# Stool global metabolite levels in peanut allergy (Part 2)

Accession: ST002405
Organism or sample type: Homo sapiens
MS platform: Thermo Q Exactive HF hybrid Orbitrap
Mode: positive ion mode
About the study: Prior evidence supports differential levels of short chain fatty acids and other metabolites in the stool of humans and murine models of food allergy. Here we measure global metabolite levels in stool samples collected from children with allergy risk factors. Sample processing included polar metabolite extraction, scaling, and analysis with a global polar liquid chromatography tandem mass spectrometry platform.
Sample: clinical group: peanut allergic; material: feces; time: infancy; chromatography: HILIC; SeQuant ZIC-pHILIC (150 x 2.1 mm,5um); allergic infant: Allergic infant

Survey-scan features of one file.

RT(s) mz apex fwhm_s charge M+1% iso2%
1038 96.9580 1.1e5 16 - - -
1039 138.0625 3.2e5 11 1 10 -
1039 138.1199 2.2e5 6 - - -
1039 86.0971 1.7e5 13 - - -
1039 140.0981 1.1e5 6 - - -
1040 180.1025 1.7e5 9 1 6 -
1040 171.1499 1.6e5 18 1 18 -
1041 266.1585 1.5e5 27 1 27 -
1043 121.0414 3.0e5 20 - - -
1043 133.0696 1.6e5 11 - - -
1043 167.1182 1.6e5 11 - - -
1043 266.1611 1.4e5 23 1 28 -
1043 163.1084 1.2e5 14 - - -
1048 133.1252 1.9e5 8 3 12 -
1048 138.0636 1.6e5 11 - - -
1048 167.1185 1.3e5 10 - - -
1049 76.0765 5.5e5 24 - - -
1049 130.0868 1.6e5 18 - - -
1049 134.0945 1.1e5 13 - - -
1050 70.0660 4.3e5 9 - - -
1050 138.0623 2.1e5 10 - - -
1050 100.0764 2.0e5 13 - - -
1050 168.9468 1.0e5 8 - - -
1052 177.0875 6.2e5 23 1 4 -
1052 177.0616 4.1e5 23 - - -
1052 133.0701 2.2e5 10 - - -
1055 70.0660 4.5e5 13 1 4 -
1057 133.1257 2.2e5 19 1 4 -
1057 138.1215 1.9e5 18 - - -
1058 135.1019 7.3e5 64 - - -
1058 134.0948 1.6e5 20 - - -
1059 182.1032 1.0e5 19 - - -
1062 133.0703 1.7e5 15 - - -
1063 121.0895 1.1e5 17 - - -
1064 103.0873 4.4e5 23 1 3 -
1064 138.0629 1.0e5 15 - - -
1067 180.1025 1.5e5 62 - - -
1067 133.0695 1.3e5 10 - - -
1067 121.0415 1.0e5 10 - - -
1068 86.0608 3.5e5 23 - - -
